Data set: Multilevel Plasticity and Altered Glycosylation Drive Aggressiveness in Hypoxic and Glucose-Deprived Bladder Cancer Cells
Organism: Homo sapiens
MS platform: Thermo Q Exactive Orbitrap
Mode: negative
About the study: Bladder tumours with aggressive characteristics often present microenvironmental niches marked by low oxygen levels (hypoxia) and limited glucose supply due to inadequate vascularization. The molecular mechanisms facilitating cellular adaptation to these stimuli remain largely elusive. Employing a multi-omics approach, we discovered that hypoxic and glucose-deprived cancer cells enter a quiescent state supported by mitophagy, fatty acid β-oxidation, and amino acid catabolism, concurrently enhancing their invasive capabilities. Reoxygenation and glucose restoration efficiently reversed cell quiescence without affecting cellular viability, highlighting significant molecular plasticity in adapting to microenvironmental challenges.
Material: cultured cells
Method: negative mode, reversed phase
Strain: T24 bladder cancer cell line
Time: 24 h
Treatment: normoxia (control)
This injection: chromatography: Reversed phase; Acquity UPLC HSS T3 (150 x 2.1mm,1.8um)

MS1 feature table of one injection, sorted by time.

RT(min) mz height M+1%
7.65 452.3161 2.2e5 23
7.65 204.9668 5.1e4 -
7.65 160.9822 4.8e4 -
7.67 614.3484 1.2e5 -
7.67 174.9484 1.1e5 -
7.67 356.9259 6.8e4 -
7.67 124.8849 5.5e4 -
7.72 293.2133 1.2e5 -
7.72 215.8691 4.6e4 -
7.74 180.9233 1.1e5 -
7.74 311.8771 8.9e4 -
7.74 688.4946 5.1e4 -
7.74 167.9367 4.6e4 -
7.74 435.2532 4.2e4 -
7.76 582.2381 1.2e5 -
7.76 746.5162 1.1e5 -
7.76 161.9479 4.7e4 -
7.78 502.2958 1.6e5 -
7.78 714.5110 1.1e5 -
7.78 201.1133 5.1e4 -
7.78 853.5831 4.3e4 -
7.78 353.8714 4.3e4 -
7.78 192.9289 4.0e4 -
7.80 183.0042 8.6e4 -
7.80 165.0405 6.9e4 -
7.80 210.9924 4.2e4 -
7.80 138.9287 4.1e4 -
7.80 122.9748 3.8e4 -
7.83 670.2914 3.0e5 -
7.83 608.3207 2.3e5 -
7.83 480.3116 1.9e5 -
7.83 127.8805 8.5e4 -
7.83 181.8528 7.0e4 -
7.85 158.8463 4.6e5 -
7.85 166.8328 2.5e5 -
7.85 240.8559 8.2e4 -
7.85 182.9799 6.8e4 -
7.87 553.3644 7.6e4 -
7.87 174.8958 5.1e4 -
7.87 146.9751 4.2e4 -
7.87 740.5292 4.1e4 -
7.89 255.1973 9.1e4 -
7.89 257.2130 8.9e4 -
7.89 315.1139 7.4e4 -
7.89 187.8731 5.5e4 -
7.89 422.8853 4.1e4 -
7.91 174.9487 8.8e4 -
7.91 370.9923 4.1e4 -
7.94 271.2288 6.0e5 -
7.94 129.9751 3.6e5 -
7.94 178.8430 4.3e4 -
7.96 583.3387 3.0e5 -
7.96 295.2288 2.7e5 -
7.96 556.3195 1.9e5 -
7.96 182.9955 6.5e4 -
7.98 174.9481 8.9e4 -
7.98 174.9495 7.9e4 -
7.98 187.8540 6.3e4 -
8.00 502.1503 1.2e5 -
8.00 174.9685 5.8e4 -
8.00 165.8362 5.4e4 -
8.00 209.8339 5.2e4 -
8.00 688.4952 5.0e4 -
8.00 176.8431 4.6e4 -
8.00 766.5452 4.2e4 -
8.03 478.3316 3.9e5 27
8.03 722.5163 1.7e5 61
8.03 171.8883 7.3e4 -
8.03 161.9478 4.1e4 -
8.03 160.8487 3.9e4 -
8.05 183.0042 1.0e5 -
8.05 200.9047 5.3e4 -
8.05 215.8690 4.6e4 -
8.05 193.9503 4.2e4 -
8.07 221.1550 5.6e5 -
8.07 159.8691 2.7e5 -
8.07 243.1608 2.1e5 -
8.07 311.2240 4.8e4 -
8.09 269.2132 5.6e5 -
8.09 608.2544 2.1e5 -
8.09 185.1545 1.8e5 -
8.09 315.1138 1.7e5 -
8.09 716.5264 8.0e4 -
8.11 161.8419 3.0e5 -
8.11 546.2837 1.6e5 -
8.11 319.2289 1.6e5 -
8.11 747.5220 5.0e4 -
8.11 172.1421 3.9e4 -
8.14 566.2437 2.5e5 -
8.14 504.2729 2.1e5 -
8.14 536.2103 1.2e5 -
8.14 392.9352 4.1e4 -
8.14 354.8982 4.0e4 -
8.16 243.1971 1.7e5 -
8.16 148.9696 1.1e5 -
8.16 182.9624 4.3e4 -
8.18 556.3196 6.2e5 31
8.18 696.3072 2.4e5 -
8.18 634.3362 2.2e5 -
8.18 506.3261 1.3e5 -
8.18 343.2290 7.0e4 -
8.18 466.2955 6.1e4 -
8.18 711.2825 5.0e4 -
8.18 118.0402 4.4e4 -
8.18 179.8417 3.9e4 -
8.20 169.8736 1.8e5 -
8.20 125.8834 1.3e5 -
8.20 543.3436 1.2e5 -
8.20 185.0816 4.6e4 -
8.20 177.8443 3.8e4 -
8.22 171.8707 1.3e5 -
8.22 516.3246 8.9e4 -
8.25 528.3115 2.5e5 -
8.25 195.8108 1.6e5 -
8.25 207.8369 1.5e5 -
8.25 205.8398 1.5e5 -
8.25 748.5307 1.1e5 48
8.25 182.9218 9.4e4 -
8.25 182.9800 8.5e4 -
8.25 235.9729 6.7e4 -
8.25 766.5446 5.5e4 -
8.25 326.8519 4.8e4 -
8.25 99.0078 4.5e4 -
8.27 554.3482 1.0e5 -
8.27 131.0355 5.9e4 -
8.27 836.5841 4.6e4 -
8.27 178.8151 3.9e4 -
8.29 255.8229 3.3e5 -
8.29 199.8051 9.5e4 -
8.31 524.3376 6.2e5 26
8.31 257.8200 3.2e5 -
8.31 295.1309 2.8e5 -
8.31 197.8079 2.0e5 -
8.31 541.3276 7.3e4 -
8.31 514.3087 5.8e4 -
8.31 249.9055 4.5e4 -
8.31 327.9224 3.9e4 -
8.34 259.8170 1.2e5 -
8.34 752.5382 5.7e4 -
8.34 356.9259 4.1e4 -
8.34 740.5308 3.9e4 -
8.36 826.5640 9.0e4 -
8.36 280.9839 5.5e4 -
8.36 130.9566 4.6e4 -
8.36 192.9289 4.2e4 -
8.38 247.1710 8.7e4 -
8.38 129.0914 3.9e4 -
8.40 466.2956 1.6e5 -
8.40 537.3693 9.6e4 -
8.40 182.9969 8.3e4 -
8.40 174.9637 6.6e4 -
8.40 123.0080 5.3e4 -
8.40 221.0824 4.2e4 -
8.40 172.1422 4.2e4 -
8.43 291.1614 9.5e4 -
8.43 474.9649 8.6e4 -
8.43 311.2240 5.0e4 -
8.45 827.5665 5.3e4 -
8.45 200.9048 5.1e4 -
8.45 878.5951 4.7e4 -
8.47 277.1454 4.6e5 -
8.47 343.1714 2.8e5 -
8.47 159.8447 2.8e5 -
8.47 276.9249 4.9e4 -
8.47 193.9595 4.5e4 -
8.47 182.8515 4.0e4 -
8.49 284.2241 2.8e5 -
8.49 173.9259 1.8e5 -
8.49 277.1818 1.2e5 -
8.49 209.8706 1.1e5 -
8.49 164.0713 5.0e4 -
8.49 149.9940 4.9e4 -
8.49 211.8677 4.8e4 -
8.49 319.1926 4.5e4 -
8.49 193.9503 4.5e4 -
8.49 356.9257 4.4e4 -
8.51 554.3479 9.1e4 -
8.51 114.0011 6.7e4 -
8.51 130.9957 5.5e4 -
8.51 264.8814 4.4e4 -
8.51 299.1985 4.4e4 -
8.54 269.2132 6.2e5 18
8.54 235.1708 1.3e5 -
8.54 177.9028 8.2e4 -
8.54 165.8942 4.3e4 -
8.56 271.2289 3.9e5 -
8.56 163.8970 1.4e5 -
8.56 229.9979 1.2e5 -
8.56 552.3694 1.2e5 -
8.56 173.8855 4.4e4 -
8.58 297.2445 4.4e5 21
8.58 112.9866 9.3e4 -
8.58 226.9095 4.0e4 -
8.58 210.9923 3.8e4 -
8.60 830.5936 4.8e4 -
8.63 550.3537 1.2e5 29
8.65 198.9076 1.5e5 -
8.65 243.1971 1.1e5 -
8.65 321.2447 8.6e4 -
8.65 130.9965 4.6e4 -
8.65 131.0311 4.0e4 -
8.65 717.5304 3.9e4 -
8.67 197.9631 3.7e5 -
8.67 134.0465 8.5e4 -
8.67 742.5421 7.1e4 -
8.67 183.0544 6.7e4 -
8.67 113.0168 5.7e4 -
8.67 130.9953 5.5e4 -
8.67 103.9756 5.2e4 -
8.67 168.0022 4.4e4 -
8.69 492.3116 4.5e4 -
8.69 249.9056 4.3e4 -
8.74 112.9982 6.9e4 -
8.74 242.1768 6.6e4 -
8.74 257.1766 4.2e4 -
8.74 688.4951 4.0e4 -
8.76 802.5639 4.5e5 49
8.76 749.5822 2.1e5 46
8.76 751.5353 1.7e5 -
8.76 828.5799 1.4e5 -
8.76 344.1048 1.1e5 -
8.76 623.3827 7.8e4 -
8.76 779.5634 6.8e4 -
8.76 112.9528 6.1e4 -
8.76 112.9805 5.8e4 -
8.76 210.9838 4.9e4 -
8.76 211.0980 3.7e4 -
8.78 329.1294 5.2e5 15
8.78 132.9911 4.9e5 -
8.78 144.9229 4.8e5 -
8.78 450.3007 2.4e5 -
8.78 136.0621 1.9e5 -
8.78 346.1196 1.8e5 -
8.78 166.9933 1.8e5 -
8.78 267.1586 1.8e5 -
8.78 205.1599 1.7e5 -
8.78 885.5537 1.3e5 58
8.78 313.1518 1.2e5 -
8.78 790.5667 1.2e5 -
8.78 171.9466 1.1e5 -
8.78 852.5798 9.7e4 60
8.78 166.0401 8.6e4 -
8.78 319.1004 8.5e4 -
8.78 397.1170 8.4e4 -
8.78 737.5392 8.0e4 -
8.78 318.0705 7.3e4 -
8.78 291.1612 4.4e4 -
8.78 832.6106 4.2e4 -
8.78 228.9900 4.0e4 -
8.78 126.9788 3.9e4 -
8.78 123.0192 3.8e4 -
8.81 257.2130 8.7e4 -
8.81 261.1868 5.8e4 -
8.83 347.1727 3.0e5 -
8.83 229.9698 1.7e5 -
8.83 261.1504 9.3e4 -
8.85 750.5323 3.8e5 -
8.85 146.9613 2.3e5 -
8.85 829.5829 7.1e4 -
8.85 538.3537 3.7e4 -
8.87 182.9300 1.1e5 -
8.87 182.9801 1.0e5 -
8.87 534.3220 5.7e4 -
8.87 151.9575 5.1e4 -
8.87 130.9863 4.7e4 -
8.90 129.9906 5.4e5 -
8.90 183.0547 6.7e4 -
8.90 283.2289 4.7e4 -
8.90 158.0276 4.2e4 -
8.92 568.3641 2.0e5 -
8.92 295.2288 1.7e5 23
8.92 132.9954 8.8e4 -
8.92 180.9887 4.2e4 -
8.92 131.0312 3.9e4 -
8.94 181.9893 3.0e5 -
8.94 213.9958 1.1e5 -
8.94 854.5948 7.7e4 -
8.96 748.5717 2.9e5 -
8.96 805.5828 2.1e5 -
8.96 433.1418 1.2e5 -
8.96 762.5680 5.4e4 -
8.96 248.9611 5.0e4 -
8.99 299.2601 4.7e5 -
8.99 103.9723 8.7e4 -
9.01 211.9468 1.7e5 -
9.01 210.9501 1.6e5 -
9.01 264.1615 9.1e4 -
9.01 766.5154 8.8e4 -
9.01 569.2753 8.4e4 -
9.01 101.9799 7.6e4 -
9.01 131.0358 7.1e4 -
9.01 131.9884 5.2e4 -
9.03 269.2132 3.5e5 21
9.03 174.0017 2.0e5 -
9.03 184.9270 4.9e4 -
9.03 855.5980 4.8e4 -
9.05 250.0564 3.1e5 -
9.05 249.1502 2.3e5 -
9.05 282.0629 8.8e4 -
9.08 182.0682 2.3e5 -
9.08 258.1507 1.2e5 -
9.08 548.2992 1.1e5 -
9.08 565.2893 9.3e4 -
9.08 543.3076 5.2e4 -
9.10 263.1661 5.2e5 14
9.10 293.1765 4.4e4 -
9.10 249.1866 4.3e4 -
9.10 738.5436 4.1e4 -
9.12 225.1863 2.9e5 -
9.12 183.0526 6.0e4 -
9.12 365.2709 4.5e4 -
9.14 216.8808 1.5e5 -
9.14 263.2025 6.8e4 -
9.17 299.2026 2.3e5 -
9.17 245.8954 1.8e5 -
9.17 300.2635 9.8e4 -
9.17 218.8767 8.7e4 -
9.17 157.0112 5.7e4 -
9.19 243.8999 4.9e5 -
9.19 109.0511 4.1e5 -
9.19 118.9174 4.1e5 -
9.19 196.8531 1.3e5 -
9.19 182.9222 8.9e4 -
9.19 190.8428 8.4e4 -
9.19 192.8403 7.7e4 -
9.19 189.8615 7.0e4 -
9.19 333.2213 6.2e4 -
9.19 191.8586 6.0e4 -
9.19 344.9581 5.0e4 -
9.19 90.0267 4.1e4 -
9.21 297.2444 5.1e5 18
9.21 182.9853 2.1e5 -
9.21 585.3543 1.9e5 29
9.21 173.8286 1.8e5 -
9.21 806.5859 6.2e4 -
9.24 213.1862 1.6e5 -
9.24 558.3351 1.2e5 -
9.24 112.9889 6.0e4 -
9.24 251.1332 4.2e4 -
9.26 119.9252 4.0e4 -
9.26 810.5683 3.9e4 -
9.28 176.8745 5.9e4 -
9.30 259.8170 2.7e5 -
9.30 121.9432 1.2e5 -
9.30 219.8456 6.8e4 -
9.30 213.8796 6.6e4 -
9.30 253.8275 5.6e4 -
9.33 506.3268 1.7e5 -
9.33 271.1924 1.5e5 -
9.33 257.2130 1.3e5 -
9.33 258.8198 6.5e4 -
9.33 256.8227 6.5e4 -
9.33 360.9711 5.6e4 -
9.33 221.8427 4.5e4 -
9.33 243.1972 3.8e4 -
9.35 201.9061 8.8e4 -
9.35 562.3536 6.9e4 -
9.35 377.2742 6.5e4 -
9.35 394.9321 5.3e4 -
9.35 261.8141 4.2e4 -
9.37 112.9874 1.0e5 -
9.37 812.5838 3.9e4 -
9.37 130.9968 3.7e4 -
9.39 269.2132 3.3e5 17
9.39 222.8302 7.1e4 -
9.39 224.8272 6.8e4 -
9.39 392.9351 5.5e4 -
9.39 791.5695 5.3e4 -
9.39 174.8394 4.2e4 -
9.42 804.5792 4.2e5 -
9.42 155.8651 3.8e5 -
9.42 154.8682 6.5e4 -
9.42 198.8083 5.2e4 -
9.42 112.9804 4.9e4 -
9.42 183.0145 4.0e4 -
9.44 182.9625 3.8e4 -
9.46 271.2288 3.9e5 19
9.46 183.0004 5.3e4 -
9.46 883.5384 5.2e4 -
9.46 112.9914 5.0e4 -
9.46 182.9729 4.4e4 -
9.46 228.9901 4.3e4 -
9.46 146.9741 3.8e4 -
9.48 153.8680 6.0e5 -
9.48 201.8021 2.0e5 -
9.48 193.8156 1.2e5 -
9.48 594.3800 1.1e5 -
9.48 549.2944 5.1e4 -
9.48 172.8423 4.7e4 -
9.51 196.8112 4.0e4 -
9.53 112.9981 6.4e4 -
9.53 157.8622 6.2e4 -
9.55 488.3723 4.9e5 26
9.55 112.9806 5.5e4 -
9.55 147.0306 4.4e4 -
9.58 529.2825 3.3e5 -
9.58 471.3820 1.4e5 -
9.58 550.3186 8.2e4 -
9.58 398.3289 6.1e4 -
9.58 184.9926 5.9e4 -
